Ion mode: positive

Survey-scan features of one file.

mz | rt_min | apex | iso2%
593.313 | 2.82 | 1.8e4 | -
502.233 | 2.82 | 1.5e4 | -
554.302 | 2.82 | 1.5e4 | -
439.167 | 2.82 | 1.1e4 | -
598.280 | 2.82 | 1.1e4 | -
628.930 | 2.82 | 7.7e3 | -
405.684 | 2.82 | 7.7e3 | -
444.221 | 2.82 | 7.5e3 | -
439.724 | 2.82 | 6.1e3 | -
809.369 | 2.83 | 1.8e4 | 11
643.834 | 2.83 | 7.7e3 | -
395.649 | 2.83 | 7.2e3 | -
405.188 | 2.83 | 6.7e3 | -
752.343 | 2.83 | 6.0e3 | -
424.161 | 2.83 | 2.6e4 | -
670.319 | 2.83 | 2.6e4 | -
615.324 | 2.83 | 9.3e3 | -
463.694 | 2.83 | 7.2e3 | -
323.105 | 2.83 | 6.4e3 | -
747.912 | 2.84 | 3.1e4 | -
476.307 | 2.84 | 2.8e4 | -
481.261 | 2.84 | 1.9e4 | -
511.594 | 2.84 | 1.8e4 | -
880.405 | 2.84 | 1.6e4 | -
629.639 | 2.84 | 1.2e4 | -
682.366 | 2.84 | 1.1e4 | -
383.947 | 2.84 | 1.0e4 | -
306.789 | 2.84 | 9.7e3 | -
384.198 | 2.84 | 7.5e3 | -
888.431 | 2.84 | 6.4e3 | -
459.680 | 2.84 | 1.9e4 | -
451.739 | 2.85 | 1.5e4 | -
451.991 | 2.85 | 1.4e4 | -
601.986 | 2.85 | 1.3e4 | -
506.232 | 2.85 | 1.1e4 | -
545.274 | 2.85 | 9.3e3 | -
554.934 | 2.86 | 3.0e4 | -
578.254 | 2.86 | 1.3e4 | -
847.898 | 2.86 | 1.3e4 | -
830.891 | 2.86 | 1.1e4 | -
425.439 | 2.86 | 1.0e4 | -
567.255 | 2.86 | 9.5e3 | -
434.442 | 2.86 | 9.2e3 | -
425.689 | 2.86 | 9.1e3 | -
541.752 | 2.86 | 8.9e3 | -
629.849 | 2.87 | 5.1e4 | -
500.191 | 2.87 | 1.9e4 | -
407.137 | 2.87 | 1.9e4 | -
434.196 | 2.87 | 1.5e4 | -
961.425 | 2.87 | 1.3e4 | -
333.795 | 2.87 | 1.2e4 | -
432.882 | 2.87 | 9.5e3 | -
279.092 | 2.87 | 7.4e3 | -
777.863 | 2.87 | 7.3e3 | -
491.503 | 2.87 | 6.9e3 | -
481.717 | 2.87 | 6.3e3 | -
648.821 | 2.87 | 6.2e3 | -
478.986 | 2.87 | 6.1e3 | -
469.751 | 2.87 | 4.8e4 | -
469.501 | 2.87 | 4.6e4 | -
804.366 | 2.87 | 2.7e4 | -
625.663 | 2.87 | 2.2e4 | -
403.440 | 2.87 | 1.4e4 | -
398.944 | 2.87 | 1.2e4 | -
470.251 | 2.87 | 9.3e3 | -
501.602 | 2.87 | 7.3e3 | -
479.238 | 2.87 | 6.4e3 | -
487.560 | 2.87 | 6.1e3 | -
520.803 | 2.88 | 2.0e4 | -
322.554 | 2.88 | 1.8e4 | -
549.233 | 2.88 | 1.8e4 | -
796.381 | 2.88 | 1.8e4 | -
322.358 | 2.88 | 1.7e4 | -
531.258 | 2.88 | 1.5e4 | -
473.256 | 2.88 | 1.4e4 | -
398.695 | 2.88 | 1.4e4 | -
442.559 | 2.88 | 1.3e4 | -
412.178 | 2.88 | 1.2e4 | -
823.338 | 2.88 | 1.2e4 | -
412.426 | 2.88 | 1.1e4 | -
815.355 | 2.88 | 1.0e4 | -
663.327 | 2.88 | 9.8e3 | -
322.756 | 2.88 | 8.4e3 | -
543.907 | 2.88 | 7.9e3 | -
541.904 | 2.88 | 6.5e3 | -
408.430 | 2.88 | 6.2e3 | -
491.750 | 2.88 | 6.2e3 | -
523.273 | 2.89 | 7.3e3 | -
724.386 | 2.89 | 6.9e3 | -
473.511 | 2.89 | 6.7e3 | -
677.995 | 2.89 | 2.6e4 | -
562.626 | 2.89 | 1.5e4 | -
509.501 | 2.89 | 1.1e4 | -
563.294 | 2.89 | 7.5e3 | -
509.001 | 2.90 | 3.6e4 | -
508.751 | 2.90 | 3.4e4 | -
513.600 | 2.90 | 1.1e4 | -
518.491 | 2.90 | 9.3e3 | -
518.239 | 2.90 | 8.3e3 | -
487.218 | 2.90 | 6.6e3 | -
